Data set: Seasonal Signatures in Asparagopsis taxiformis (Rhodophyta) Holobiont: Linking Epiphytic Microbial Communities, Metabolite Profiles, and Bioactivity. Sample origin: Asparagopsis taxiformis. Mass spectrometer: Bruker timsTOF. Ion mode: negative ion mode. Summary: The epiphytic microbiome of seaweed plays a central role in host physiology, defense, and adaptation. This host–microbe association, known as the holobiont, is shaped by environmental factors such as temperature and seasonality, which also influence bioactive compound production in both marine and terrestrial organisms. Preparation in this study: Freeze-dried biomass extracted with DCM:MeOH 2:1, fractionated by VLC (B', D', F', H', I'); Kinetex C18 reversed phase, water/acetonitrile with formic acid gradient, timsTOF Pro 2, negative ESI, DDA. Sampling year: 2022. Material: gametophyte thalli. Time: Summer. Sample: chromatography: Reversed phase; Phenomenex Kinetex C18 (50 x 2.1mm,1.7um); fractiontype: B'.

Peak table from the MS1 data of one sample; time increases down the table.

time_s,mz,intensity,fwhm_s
352,572.6857,3.7e3,8
352,668.4954,3.7e3,12
352,573.6871,3.5e3,6
352,586.5709,3.1e3,8
352,312.8232,3.0e3,38
352,472.6539,2.9e3,15
352,588.5679,2.8e3,8
352,686.5049,2.5e3,9
352,568.7310,2.2e3,7
352,750.5301,2.1e3,7
352,610.6338,2.1e3,13
352,616.5932,1.8e3,9
352,376.7092,1.8e3,47
352,332.8390,1.7e3,42
352,622.6029,1.6e3,18
352,210.8877,1.6e3,9
352,262.8392,1.5e3,7
354,580.6745,3.7e3,18
354,598.5874,3.0e3,13
354,702.5293,2.8e3,11
354,838.4457,2.7e3,6
354,600.5859,2.4e3,7
354,704.5279,2.1e3,7
354,700.5288,2.1e3,10
354,584.6235,1.8e3,6
354,220.8310,1.4e3,13
355,621.6547,2.8e3,24
355,546.6538,2.3e3,7
355,330.8410,1.1e3,14
356,512.6490,6.3e3,8
356,276.9373,4.8e3,8
356,340.8497,4.5e3,8
356,544.6553,3.5e3,8
356,342.8477,2.0e3,5
356,420.7587,1.5e3,10
356,310.8385,1.5e3,7
356,670.5015,1.2e3,11
357,518.6431,4.0e3,9
357,374.7107,2.3e3,55
357,644.6016,1.8e3,11
357,162.9013,1.3e3,27
358,648.6007,3.0e3,9
358,650.5994,2.8e3,9
358,582.6714,2.5e3,17
358,646.6012,2.4e3,23
358,400.8683,2.0e3,70
358,139.1129,2.0e3,4
358,640.5664,1.9e3,24
358,552.6789,1.7e3,10
358,652.5979,1.6e3,5
358,674.5155,1.2e3,7
358,696.5852,1.2e3,8
359,230.9303,4.0e3,8
359,248.0809,3.1e3,11
359,497.1681,3.0e3,9
359,584.6682,3.0e3,12
359,282.8262,1.2e3,4
360,606.6086,6.1e3,7
360,232.9281,4.0e3,8
360,602.6118,4.0e3,8
360,608.6079,3.4e3,7
360,280.8286,2.9e3,6
360,360.7551,2.2e3,8
360,362.7520,1.9e3,9
360,215.9066,1.8e3,4
360,600.6142,1.7e3,5
360,204.9134,1.6e3,41
360,514.6803,1.5e3,5
360,224.8761,1.5e3,52
360,602.6781,1.3e3,9
360,328.8807,1.3e3,9
360,604.6760,1.2e3,5
361,604.6100,6.6e3,8
361,195.1393,6.2e3,7
361,512.6831,1.9e3,8
361,770.4212,1.7e3,6
361,530.6766,1.4e3,5
363,124.9245,5.2e3,9
363,255.1605,3.9e3,8
363,620.5908,2.4e3,7
363,618.5930,2.2e3,13
363,622.5899,1.3e3,5
364,640.6317,5.2e3,8
364,542.6946,4.8e3,7
364,642.6304,4.8e3,8
364,259.1918,3.5e3,35
364,544.6933,3.3e3,8
364,540.6961,2.9e3,7
364,644.6285,2.6e3,8
364,638.6334,2.5e3,8
364,688.6171,1.9e3,6
364,714.5277,1.8e3,10
364,368.7453,1.5e3,24
364,686.6196,1.2e3,5
365,418.7193,4.1e3,6
365,400.9794,3.1e3,6
365,512.6657,2.1e3,5
365,361.2420,2.1e3,13
365,566.6325,1.7e3,6
365,580.5919,1.5e3,18
365,712.5291,1.4e3,10
366,414.7235,6.5e3,9
366,218.9315,3.1e3,5
366,695.6376,2.9e3,6
366,693.6403,2.8e3,6
366,748.4125,2.6e3,5
366,412.7258,2.4e3,7
366,750.4127,2.4e3,5
366,613.7130,2.1e3,5
366,568.6306,1.6e3,8
366,615.7119,1.5e3,5
366,756.5299,1.2e3,16
367,596.6729,5.9e3,9
367,594.6743,5.3e3,11
367,814.5126,4.2e3,10
367,812.5146,3.8e3,10
367,636.5982,3.1e3,19
367,598.6689,2.4e3,14
367,592.6767,2.1e3,23
367,810.5174,2.1e3,8
367,816.5096,1.9e3,10
367,593.6784,1.6e3,5
367,241.2175,1.4e3,18
367,611.7166,1.3e3,5
369,732.9396,6.7e3,13
369,211.1704,4.4e3,6
369,508.6690,3.1e3,9
369,209.1551,2.0e3,9
369,814.8642,1.8e3,6
369,620.5606,1.7e3,6
370,586.5823,7.0e3,6
370,662.5127,6.6e3,6
370,670.5056,6.1e3,6
370,572.5033,5.1e3,9
370,582.5876,4.3e3,9
370,570.5052,4.2e3,8
370,574.5007,4.0e3,8
370,412.6683,2.9e3,6
370,282.9570,2.8e3,7
370,206.9303,2.8e3,6
370,496.8297,2.3e3,7
370,280.9593,1.8e3,6
370,812.8644,1.8e3,7
370,179.8444,1.3e3,10
370,514.6815,1.3e3,12
372,472.6894,7.2e3,8
372,522.6905,7.2e3,8
372,476.6847,6.9e3,8
372,252.8334,6.6e3,8
372,620.4895,6.2e3,7
372,518.6944,6.1e3,8
372,618.4920,5.4e3,7
372,300.8189,5.2e3,8
372,556.6110,4.6e3,8
372,554.6136,4.6e3,8
372,538.7032,4.5e3,10
372,530.7123,4.2e3,8
372,616.4936,3.8e3,7
372,602.5992,3.4e3,9
372,412.7714,3.2e3,7
372,254.8309,3.2e3,7
372,438.7684,2.9e3,7
372,250.8352,2.9e3,8
372,558.6073,2.8e3,8
372,608.6237,2.7e3,9
372,524.9422,2.5e3,12
372,478.6824,2.1e3,7
372,684.5175,1.8e3,7
372,540.6818,1.6e3,13
372,546.6586,1.2e3,9
374,206.1553,5.1e3,8
374,296.8234,5.0e3,8
374,612.6191,3.7e3,8
374,610.6213,3.4e3,10
374,600.6013,2.9e3,7
374,614.6164,2.1e3,13
374,524.6834,1.9e3,19
374,220.8313,1.4e3,12
374,498.6846,1.2e3,6
375,720.5065,1.9e3,14
375,140.9194,1.8e3,26
375,652.6328,1.6e3,11
377,292.1920,4.9e3,5
377,630.5897,4.9e3,9
377,590.5949,4.1e3,7
377,352.2133,3.6e3,5
377,690.5442,2.1e3,6
377,644.5562,2.1e3,6
377,718.5084,1.9e3,11
377,648.5987,1.9e3,8
377,642.5586,1.9e3,10
377,242.8302,1.6e3,13
377,246.8264,1.3e3,10
377,646.5571,1.1e3,5
378,692.5404,1.7e3,6
378,612.4973,1.6e3,6
379,222.0771,2.3e3,5
379,421.6622,1.3e3,12
379,722.5017,1.2e3,7
380,239.0599,3.8e3,6
380,594.6077,3.8e3,31
380,596.6064,2.6e3,31
380,738.5294,1.7e3,7
380,162.9601,1.6e3,32
380,740.5234,1.6e3,11
380,412.6854,1.4e3,28
380,758.5209,1.4e3,6
380,419.6640,1.3e3,30
380,710.4775,1.1e3,6
381,638.5978,3.8e3,53
381,620.5613,2.5e3,7
381,622.5585,2.3e3,21
381,674.5844,2.3e3,8
381,222.9153,2.0e3,84
381,708.4789,1.3e3,8
383,666.5935,7.1e3,5
383,668.5914,5.9e3,6
383,334.8968,3.8e3,42
383,670.5893,3.8e3,7
383,664.5959,3.6e3,7
383,672.5867,2.5e3,7
383,636.6002,2.3e3,44
383,140.9784,2.2e3,134
383,892.4220,1.9e3,6
383,676.5825,1.7e3,7
383,624.5579,1.6e3,5
383,354.7839,1.6e3,20
384,592.6086,3.8e3,19
384,748.4316,2.0e3,12
384,628.5711,1.5e3,11
384,662.5971,1.5e3,7
384,496.6553,1.4e3,9
384,492.6752,1.4e3,16
384,244.9066,1.4e3,10
385,750.4289,5.9e3,12
385,756.4233,5.8e3,13
385,206.9501,4.7e3,144
385,778.4080,2.3e3,4
385,776.4092,2.3e3,5
385,642.5958,2.2e3,42
385,630.5703,1.9e3,10
385,210.8401,1.4e3,22
386,312.9148,2.2e3,53
386,496.6715,1.4e3,30
387,640.5961,3.0e3,48
387,414.7473,2.4e3,38
387,412.7492,2.3e3,25
387,494.6728,1.9e3,35
387,546.7483,1.8e3,4
387,544.7488,1.7e3,6
387,340.7676,1.6e3,20
388,589.0325,3.0e3,19
388,330.7624,2.2e3,8
388,338.7704,1.8e3,13
389,678.5122,4.1e3,11
389,550.6629,3.2e3,9
389,758.4248,3.0e3,12
389,768.4261,2.5e3,6
389,548.6638,2.3e3,26
389,552.6619,1.9e3,24
389,680.5077,1.7e3,9
389,753.4286,1.7e3,11
389,330.8408,1.1e3,11
390,766.4250,6.4e3,7
390,760.4308,6.2e3,7
390,206.8313,4.7e3,53
390,634.5174,4.0e3,7
390,642.5104,3.6e3,5
390,766.5427,2.7e3,8
390,762.5487,2.3e3,8
390,755.4245,1.7e3,11
390,312.7729,1.6e3,30
390,226.8738,1.6e3,15
390,682.5065,1.4e3,8
390,210.9433,1.2e3,11
392,594.6934,6.9e3,8
392,586.7029,6.3e3,9
392,432.8615,5.4e3,8
392,428.8652,5.1e3,8
392,510.7717,4.9e3,8
392,508.7741,4.6e3,8
392,800.4150,3.9e3,9
392,764.5470,3.3e3,10
392,496.7561,3.0e3,8
392,798.4151,2.8e3,9
392,494.7585,2.8e3,6
392,332.7596,2.5e3,18
392,802.4104,2.5e3,11
392,334.7576,2.2e3,18
392,522.6718,1.8e3,7
392,224.8761,1.3e3,6
393,288.7381,7.2e3,64
393,518.6771,6.8e3,10
393,516.6802,6.1e3,8
393,814.5073,5.4e3,8
393,520.6747,5.0e3,10
393,818.5040,4.9e3,10
393,284.9727,3.8e3,14
393,282.9747,3.2e3,13
393,528.6951,3.1e3,6
393,536.6885,2.7e3,8
393,212.8380,2.6e3,53
393,142.9173,2.3e3,47
393,140.9195,2.3e3,15
393,310.7752,1.7e3,21
393,590.5966,1.5e3,18
393,352.7858,1.3e3,16
395,816.5054,6.0e3,8
395,208.8294,4.7e3,50
395,734.9551,3.9e3,15
395,398.6701,3.7e3,21
395,670.9570,3.5e3,16
395,668.9584,3.2e3,16
395,820.5012,2.3e3,10
395,246.8261,1.8e3,14
395,816.8794,1.8e3,7
395,608.5064,1.3e3,11
397,360.7370,6.0e3,8
397,358.7387,5.9e3,8
397,440.6636,5.0e3,7
397,468.6125,4.3e3,10
397,280.8283,4.3e3,10
397,442.7137,4.0e3,7
397,450.7063,3.8e3,7
397,382.6928,3.8e3,7
397,390.6854,3.3e3,7
397,438.6653,3.1e3,7
397,436.6899,3.0e3,7
397,464.6163,2.3e3,7
397,103.0037,1.8e3,17
397,338.8339,1.3e3,10
397,136.9245,9.9e2,8
398,544.9667,6.2e3,7
398,466.6148,5.0e3,8
398,402.6660,3.8e3,18
398,265.1084,3.3e3,7
398,230.8309,2.6e3,13
398,526.5821,2.4e3,19
398,822.4982,2.1e3,8
398,100.9866,2.0e3,134
398,242.8301,1.8e3,19
398,292.8462,1.6e3,18
398,186.9262,1.6e3,29
398,478.5967,1.3e3,8
400,536.6204,7.0e3,8
400,538.6175,6.0e3,8
400,400.6678,5.9e3,17
400,244.8282,4.1e3,15
400,528.5805,3.8e3,16
400,534.6225,3.5e3,7
400,342.7487,3.4e3,32
400,338.7528,3.4e3,41
400,530.5782,3.0e3,18
400,480.5943,2.9e3,14
400,482.5920,2.6e3,14
400,422.7204,1.9e3,6
400,340.8317,1.8e3,15
400,162.9201,1.7e3,10
400,421.6623,1.5e3,13
400,634.5045,1.4e3,6
402,346.7573,7.1e3,8
402,344.7589,7.0e3,8
402,582.5225,6.9e3,6
402,340.7508,6.7e3,36
402,590.5142,5.7e3,8
402,442.6776,4.9e3,6
402,444.6751,3.6e3,6
402,348.7545,3.4e3,10
402,379.2487,2.7e3,9
402,620.5874,2.6e3,7
402,498.7039,2.5e3,15
402,424.7170,2.5e3,7
402,618.5895,2.4e3,8
402,160.9224,1.9e3,6
402,350.2338,1.7e3,6
402,162.9602,1.7e3,86
402,312.8235,1.6e3,38
402,496.7062,1.6e3,10
402,812.4652,1.6e3,8
403,684.5144,2.3e3,7
403,634.6030,1.6e3,20
404,766.5266,5.0e3,11
404,768.5268,4.5e3,13
404,541.7049,4.3e3,6
404,543.7031,3.5e3,6
404,764.5284,3.3e3,11
404,340.9217,2.7e3,13
404,539.7072,2.6e3,5
404,656.4920,1.7e3,6
404,188.9055,1.6e3,21
405,342.9196,1.8e3,10
407,291.1999,6.0e3,11
407,510.6858,5.0e3,5
407,514.7263,2.1e3,9
407,788.4276,2.1e3,6
407,786.4314,1.7e3,6
408,269.2125,4.2e3,10
408,750.9045,2.4e3,17
408,416.7438,2.1e3,5
408,320.7589,1.5e3,10
